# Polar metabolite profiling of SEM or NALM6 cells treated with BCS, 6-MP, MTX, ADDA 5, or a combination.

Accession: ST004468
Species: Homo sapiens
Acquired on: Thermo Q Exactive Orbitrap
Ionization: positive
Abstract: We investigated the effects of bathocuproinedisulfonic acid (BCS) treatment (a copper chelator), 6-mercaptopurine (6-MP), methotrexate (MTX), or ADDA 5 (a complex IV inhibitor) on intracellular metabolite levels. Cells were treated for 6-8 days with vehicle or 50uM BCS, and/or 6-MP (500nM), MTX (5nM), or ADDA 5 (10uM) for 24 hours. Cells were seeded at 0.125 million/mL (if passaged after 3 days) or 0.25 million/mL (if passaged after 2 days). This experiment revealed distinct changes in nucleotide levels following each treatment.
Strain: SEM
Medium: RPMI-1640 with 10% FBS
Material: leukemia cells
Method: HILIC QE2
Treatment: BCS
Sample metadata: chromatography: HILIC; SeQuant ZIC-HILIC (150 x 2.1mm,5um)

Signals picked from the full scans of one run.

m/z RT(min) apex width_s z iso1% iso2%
388.057 2.62 9.5e5 30 - - -
368.070 2.62 4.3e5 25 - - -
138.091 2.62 3.8e5 18 - - -
555.110 2.62 1.5e5 44 - - -
90.177 2.62 1.4e5 13 - - -
356.036 2.62 1.2e5 12 - - -
352.085 2.65 3.3e5 31 - - -
172.141 2.65 1.5e5 120 - - -
229.070 2.70 5.3e5 13 - - -
168.123 2.70 5.1e5 16 - - -
337.102 2.70 4.6e5 55 - - -
163.148 2.70 1.6e5 52 - - -
211.169 2.70 1.2e5 80 - - -
89.060 2.72 6.2e5 16 - - -
194.081 2.72 2.9e5 25 - - -
189.113 2.72 1.9e5 15 - - -
194.118 2.72 1.6e5 49 - - -
265.081 2.72 1.5e5 18 - - -
702.540 2.72 1.2e5 21 - - -
298.096 2.75 7.9e5 18 - - -
324.090 2.75 5.0e5 34 - - -
110.024 2.75 3.1e5 15 - - -
373.063 2.75 2.1e5 33 - - -
199.108 2.75 1.8e5 40 - - -
158.081 2.75 1.6e5 16 - - -
155.107 2.75 1.0e5 19 - - -
188.055 2.77 9.9e5 18 - - -
431.036 2.77 9.7e5 38 1 23 -
130.086 2.77 4.3e5 44 - - -
307.092 2.77 1.9e5 22 - - -
283.092 2.80 9.4e5 19 1 13 -
324.064 2.80 5.0e5 41 - - -
281.076 2.80 2.5e5 16 - - -
140.034 2.80 1.8e5 15 - - -
425.074 2.80 1.5e5 22 - - -
386.977 2.80 1.4e5 12 - - -
506.086 2.80 1.1e5 27 - - -
517.048 2.80 1.0e5 25 - - -
225.087 2.82 6.9e5 22 - - -
161.071 2.82 1.9e5 16 - - -
321.069 2.82 1.6e5 16 - - -
163.112 2.82 1.2e5 35 - - -
91.054 2.82 1.1e5 16 - - -
126.055 2.82 1.1e5 10 - - -
187.060 2.82 1.0e5 10 - - -
148.087 2.82 1.0e5 16 - - -
229.154 2.82 9.5e4 16 - - -
299.087 2.85 5.3e5 19 1 20 -
265.070 2.85 2.8e5 13 - - -
182.092 2.85 1.8e5 18 - - -
249.134 2.85 1.0e5 9 - - -
524.098 2.87 4.2e5 43 1 27 -
206.066 2.87 2.3e5 21 - - -
96.044 2.87 1.8e5 28 - - -
109.076 2.87 1.7e5 31 - - -
152.082 2.87 1.3e5 13 - - -
165.048 2.87 1.3e5 12 - - -
350.157 2.87 1.2e5 38 - - -
166.086 2.87 1.0e5 22 - - -
111.055 2.89 6.2e5 16 - - -
190.061 2.89 3.2e5 15 - - -
128.107 2.89 1.3e5 50 - - -
208.154 2.92 1.9e5 18 - - -
210.087 2.92 1.5e5 16 - - -
155.088 2.92 1.4e5 7 - - -
234.185 2.92 1.3e5 13 - - -
749.621 2.92 1.1e5 15 - - -
220.072 2.94 4.5e5 16 - - -
180.066 2.94 3.2e5 24 - - -
89.071 2.94 2.9e5 15 - - -
178.097 2.94 2.1e5 25 - - -
233.092 2.94 1.9e5 37 - - -
118.050 2.94 1.6e5 15 - - -
220.133 2.94 1.2e5 31 - - -
175.050 2.94 1.0e5 10 - - -
470.068 2.97 4.2e5 15 - - -
278.074 2.97 2.9e5 21 - - -
248.077 2.97 2.9e5 22 - - -
268.129 2.97 2.6e5 30 - - -
191.045 2.97 1.5e5 13 - - -
163.075 2.97 1.3e5 16 - - -
354.336 2.97 1.1e5 22 - - -
285.071 2.97 9.2e4 18 - - -
355.063 2.99 8.7e5 19 1 23 -
201.087 2.99 6.3e5 10 - - -
355.005 2.99 6.2e5 28 1 17 -
332.331 2.99 2.9e5 41 - - -
281.113 2.99 1.7e5 28 - - -
156.079 2.99 1.6e5 15 - - -
136.039 2.99 9.9e4 22 - - -
207.124 2.99 8.9e4 18 - - -
304.299 3.02 9.0e5 35 1 23 -
278.113 3.02 4.2e5 37 - - -
289.055 3.02 2.5e5 25 - - -
213.059 3.02 2.5e5 33 - - -
174.055 3.02 1.3e5 28 - - -
299.123 3.02 1.2e5 18 - - -
129.075 3.04 7.3e5 13 - - -
200.055 3.04 6.0e5 18 - - -
157.035 3.04 5.3e5 15 - - -
120.048 3.04 4.5e5 18 - - -
269.077 3.04 4.4e5 31 - - -
200.184 3.04 1.3e5 73 - - -
369.092 3.04 1.0e5 10 - - -
797.586 3.04 9.5e4 12 - - -
80.021 3.07 4.5e5 16 - - -
211.071 3.07 3.1e5 38 - - -
202.180 3.07 1.8e5 46 - - -
180.113 3.07 1.7e5 21 - - -
409.015 3.07 1.4e5 31 - - -
271.092 3.09 1.0e6 25 1 14 -
341.043 3.09 7.5e5 22 1 16 -
167.092 3.09 3.5e5 16 - - -
323.033 3.09 2.9e5 27 - - -
246.170 3.09 1.9e5 25 - - -
90.055 3.09 1.4e5 19 - - -
371.108 3.09 1.4e5 35 - - -
399.064 3.09 9.3e4 12 - - -
114.055 3.12 5.5e5 19 - - -
307.038 3.12 3.9e5 21 - - -
194.045 3.12 3.5e5 21 - - -
363.025 3.12 3.2e5 18 - - -
237.087 3.12 2.2e5 50 - - -
296.123 3.12 1.5e5 64 - - -
761.991 3.12 1.4e5 18 - - -
248.134 3.12 1.2e5 16 - - -
148.097 3.12 1.2e5 13 - - -
208.118 3.12 1.0e5 13 - - -
350.134 3.12 9.5e4 12 - - -
312.071 3.12 9.0e4 7 - - -
238.090 3.12 8.7e4 10 - - -
554.107 3.14 5.7e5 52 - - -
253.082 3.14 3.4e5 37 - - -
130.050 3.14 2.7e5 34 - - -
352.059 3.14 2.1e5 28 - - -
274.092 3.14 1.7e5 26 - - -
281.139 3.14 1.6e5 67 - - -
112.039 3.14 1.6e5 31 - - -
198.076 3.14 1.5e5 78 - - -
263.096 3.14 1.2e5 21 - - -
145.043 3.14 1.2e5 9 - - -
322.059 3.14 1.2e5 10 - - -
296.060 3.14 1.1e5 7 - - -
445.177 3.14 9.3e4 18 - - -
541.895 3.14 9.2e4 12 - - -
170.118 3.17 6.1e5 30 - - -
297.108 3.17 3.6e5 59 - - -
142.123 3.17 2.8e5 32 - - -
240.080 3.17 2.1e5 22 - - -
188.128 3.17 2.0e5 41 - - -
124.112 3.17 1.9e5 37 - - -
548.062 3.17 1.9e5 44 - - -
294.108 3.17 1.8e5 37 - - -
185.045 3.17 1.7e5 19 - - -
315.108 3.17 1.5e5 16 - - -
203.175 3.17 1.3e5 19 - - -
324.017 3.17 1.3e5 10 - - -
160.060 3.17 1.2e5 18 - - -
362.157 3.17 1.2e5 46 - - -
268.081 3.17 1.1e5 19 - - -
273.060 3.17 1.0e5 9 - - -
132.066 3.19 6.8e5 19 - - -
141.066 3.19 6.7e5 31 - - -
335.084 3.19 4.1e5 13 - - -
397.089 3.19 3.6e5 28 - - -
188.092 3.19 2.5e5 18 - - -
246.097 3.19 1.2e5 45 - - -
224.103 3.19 1.1e5 37 - - -
125.096 3.19 1.1e5 21 - - -
233.085 3.19 1.1e5 16 - - -
168.011 3.22 3.7e5 13 - - -
250.093 3.22 1.4e5 13 - - -
226.071 3.22 1.4e5 46 - - -
170.093 3.22 1.3e5 22 - - -
234.185 3.22 1.1e5 32 - - -
218.082 3.22 1.1e5 15 - - -
547.059 3.24 6.7e5 44 - - -
267.097 3.24 2.7e5 35 - - -
239.102 3.24 1.7e5 44 - - -
187.071 3.24 1.5e5 23 - - -
254.113 3.24 1.4e5 19 - - -
200.092 3.24 1.3e5 25 - - -
451.026 3.24 1.1e5 22 - - -
229.155 3.24 1.1e5 19 - - -
315.118 3.24 1.0e5 9 - - -
316.066 3.26 5.3e5 44 - - -
327.118 3.26 3.3e5 63 - - -
266.113 3.26 3.0e5 25 - - -
501.135 3.26 2.0e5 21 - - -
305.038 3.26 1.4e5 21 - - -
268.093 3.26 1.3e5 15 - - -
482.086 3.26 1.1e5 22 - - -
149.060 3.26 8.6e4 10 - - -
311.073 3.29 9.4e5 18 1 15 -
445.108 3.29 7.3e5 51 1 22 -
158.118 3.29 1.7e5 38 - - -
274.055 3.29 1.2e5 31 - - -
212.103 3.29 1.2e5 34 - - -
365.095 3.29 1.1e5 22 - - -
373.124 3.31 8.3e5 38 - - -
